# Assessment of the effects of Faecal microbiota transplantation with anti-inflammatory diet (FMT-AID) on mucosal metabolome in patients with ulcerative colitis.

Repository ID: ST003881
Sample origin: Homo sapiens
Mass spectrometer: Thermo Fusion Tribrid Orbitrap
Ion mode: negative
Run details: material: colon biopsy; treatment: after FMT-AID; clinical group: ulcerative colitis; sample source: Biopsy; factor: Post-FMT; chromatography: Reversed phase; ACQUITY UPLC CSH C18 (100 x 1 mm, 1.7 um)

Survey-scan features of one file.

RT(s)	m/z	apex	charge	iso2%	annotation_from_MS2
604	233.1549	1.6e6	1	-
607	313.2387	2.8e5	1	-
609	343.2494	4.2e5	1	-	C19H35O5-
611	747.5675	1.2e6	1	9
613	281.2125	3.9e5	-	-
614	315.2543	2.5e5	1	-	C18H35O4-
616	506.3260	3.6e5	1	-
616	317.2125	3.3e5	1	-
618	269.2126	8.9e5	1	-	C16H29O3-
618	241.1810	2.9e5	1	-
618	165.0408	2.5e5	-	-
619	582.5117	3.7e6	1	7	C35H68NO5-
619	116.9283	2.1e6	-	-
619	572.4829	9.3e5	1	27
619	253.0832	2.9e5	1	-
623	271.2282	1.2e6	1	-	C16H31O3-
623	481.3656	7.6e5	1	-
623	363.2160	3.5e5	1	-	C19H32NaO5-
624	295.2283	5.5e6	1	1	C18H31O3-
624	250.1452	1.2e6	1	-
624	307.2284	6.5e5	1	-
626	371.2446	2.9e5	1	-	C20H35O6-
628	276.1609	1.9e6	1	-
628	329.2491	8.3e5	1	2
629	319.2284	2.4e6	1	2
629	498.2639	1.3e6	1	-	LPE 20:5, C25H42NO7P [M-H]-
629	343.2285	3.7e5	1	-
629	311.2231	3.5e5	1	-
629	512.3005	3.1e5	1	-	LPC 14:0, C22H46NO7P [M+HCOO]-
633	450.2637	8.2e5	1	-	LPE 16:1, C21H42NO7P [M-H]-
633	778.5621	8.1e5	1	11
635	804.5779	1.4e6	1	12
635	297.2440	8.5e5	1	-
636	116.9284	2.2e6	-	-
636	347.1722	7.5e5	1	-
636	345.2442	6.0e5	1	-	C22H33O3-
636	321.2441	5.7e5	1	-
636	716.5257	3.4e5	1	10	PE 34:1, C39H76NO8P [M-H]-
638	538.3164	6.0e5	1	-
640	551.3869	4.6e5	1	-	Antioxidant 1024, C34H52N2O4 [M-H]-
640	447.0932	2.4e5	-	-
641	464.3160	4.4e6	1	4
641	305.2494	2.1e6	1	2
641	492.3476	6.8e5	1	4	C25H51NO6P-
641	588.3324	6.1e5	1	6	LPC 20:4, C28H50NO7P [M+HCOO]-
643	115.9208	3.4e6	-	-
643	524.2799	2.7e6	1	4	LPE 22:6, C27H44NO7P [M-H]-
643	355.1593	5.6e5	1	-
645	500.2801	1.6e7	1	5
645	476.2798	3.4e6	1	3	LPE 18:2, C23H44NO7P [M-H]-
645	255.2335	1.8e6	1	1
645	568.2675	4.9e5	1	-
645	420.2518	3.3e5	-	-
647	329.2494	8.3e5	1	2
648	711.4247	8.5e5	1	10
648	297.2441	8.1e5	1	-
648	323.2600	5.7e5	1	-
648	435.2515	4.8e5	1	-	C23H35N2O6-
648	299.2235	2.5e5	1	-
650	564.3322	1.2e6	1	5	LPC 18:2, C26H50NO7P [M+HCOO]-
650	529.2820	9.3e5	1	-
650	347.2599	4.5e5	1	-
652	299.2597	1.7e6	1	2
653	526.2953	3.6e6	1	4	LPE 22:5, C27H46NO7P [M-H]-
655	283.2648	1.5e6	1	1
655	466.3315	6.0e5	1	-
657	116.9284	2.3e6	-	-
657	502.2953	1.8e6	1	4	LPE 20:3, C25H46NO7P [M-H]-
657	383.1905	6.6e5	1	-
657	265.1484	3.5e5	1	5
658	325.1849	3.7e6	1	4	C18H29O3S-
658	311.1692	3.5e6	-	-	C17H27O3S-
658	305.2493	1.9e6	1	2
658	340.2040	6.0e5	1	-
660	115.9208	3.8e6	-	-
660	766.5414	3.9e5	1	-
662	495.3106	5.2e5	1	-
664	540.3322	5.1e6	1	5
664	518.3630	3.7e5	1	-	C27H53NO6P-
665	478.2953	7.7e6	1	4
665	115.9208	4.6e6	-	-
665	452.2796	4.2e6	1	3	LPE 16:0, C21H44NO7P [M-H]-
667	281.2492	2.3e6	1	1
667	381.1749	7.3e5	1	-
667	134.8946	4.1e5	-	-
669	116.9283	2.3e6	-	-
669	722.5150	1.0e6	-	-	C41H74NO7P [M-H]-
670	115.9208	4.6e6	-	-
672	695.4295	4.7e6	1	10	C40H59N2O8-
672	528.3110	2.8e6	1	5	LPE 22:4, C27H48NO7P [M-H]-
672	731.4064	6.0e5	1	26
672	758.4255	2.4e5	1	11
674	566.3479	3.5e6	1	5	LPC 18:1, C26H52NO7P [M+HCOO]-
674	693.4141	1.5e6	1	-	C40H57N2O8-
675	478.2952	8.1e6	1	4
675	546.2829	2.5e5	1	-	C24H46NNaO9P-
679	331.2650	2.8e6	1	3	C22H35O2-
679	431.1906	3.1e5	1	-
681	339.2006	3.0e6	-	-
681	723.5185	4.5e5	-	-
681	584.5279	2.8e5	-	-
682	297.1535	2.0e6	1	4	C16H25O3S-
682	312.1726	6.5e5	-	-
682	698.5149	5.5e5	1	8	C39H74NO7P [M-H]-
684	115.9208	4.4e6	-	-
684	116.9283	2.4e6	-	-
686	436.2845	7.1e6	1	3	C21H43NO6P-
686	301.2179	2.2e6	1	-
686	400.3442	1.1e6	1	3
688	327.2547	7.0e5	1	-	C19H35O4-
688	466.2951	3.1e5	1	-	LPE 17:0, C22H46NO7P [M-H]-
689	748.5306	9.7e5	1	14	C43H76NO7P [M-H]-
689	271.2284	3.3e5	1	-	C16H31O3-
691	504.3109	2.7e5	1	-
693	438.2999	4.9e5	1	-
695	115.9208	3.8e6	-	-
696	462.3001	2.6e6	1	3	C23H45NO6P-
700	480.3106	4.2e5	1	-
701	582.5118	2.6e6	1	5	C35H68NO5-
701	116.9283	2.4e6	-	-
705	112.9857	1.5e6	-	-
705	747.5678	4.7e5	1	9
706	572.4830	5.5e5	1	27
708	599.5020	4.7e5	1	5
708	826.5627	4.3e5	1	-
708	802.5626	3.0e5	1	-
710	174.9561	1.9e6	1	1
710	112.9856	1.6e6	-	-
710	668.4581	4.5e5	1	8
712	115.9208	5.4e6	1	-
712	242.9438	3.9e5	1	-
715	116.9283	3.6e6	-	-
715	524.3005	3.8e5	1	4	LPS 18:0, C24H48NO9P [M-H]-
718	230.9971	2.9e5	1	4	C8H7O6S-
720	100.9335	2.2e6	-	-
720	130.9441	2.2e6	-	-
722	115.9207	6.7e6	-	-
722	132.9234	7.3e5	-	-
722	113.9263	3.3e5	-	-
722	101.9337	2.6e5	-	-
725	116.9281	4.1e6	1	3
725	134.8945	6.9e5	-	-
727	100.9335	1.9e6	-	-
727	144.9233	6.8e5	-	-
727	99.9257	3.3e5	-	-
731	112.9856	1.8e6	1	-
731	146.9658	8.3e5	-	-
732	164.9272	3.0e5	-	-
734	158.9785	2.7e5	1	-
736	115.9207	5.1e6	1	-
736	116.9282	3.7e6	-	-
741	91.0036	1.1e6	-	-
745	112.9855	1.7e6	-	-	C2F3O2-
752	115.9207	2.4e6	-	-
752	134.8652	4.0e5	-	-
752	102.9567	3.4e5	-	-
753	132.8677	4.5e5	-	-
755	221.9469	8.1e5	1	2
759	257.8194	8.4e5	-	-
759	207.8368	7.7e5	-	-
762	91.0035	1.4e6	-	-
766	112.9856	1.3e6	-	-
769	91.0035	1.5e6	-	-
776	115.9206	1.3e6	-	-
776	205.8398	1.2e6	1	93
776	257.8194	1.0e6	-	-
776	209.8338	3.7e5	-	-
776	259.8164	3.5e5	-	-
777	255.8225	1.1e6	-	-
779	160.8419	2.8e5	-	-
781	91.0036	1.4e6	-	-
781	197.8080	9.7e5	-	-
782	195.8110	7.9e5	-	-
782	199.8050	4.7e5	1	20
789	162.8390	2.6e5	-	-
809	116.9284	1.5e6	-	-
812	91.0035	1.8e6	-	-
812	112.9856	1.6e6	-	-
816	96.9601	1.2e6	-	-
817	115.9207	1.5e6	-	-
831	112.9855	1.8e6	-	-	C2F3O2-
831	115.9206	1.4e6	-	-
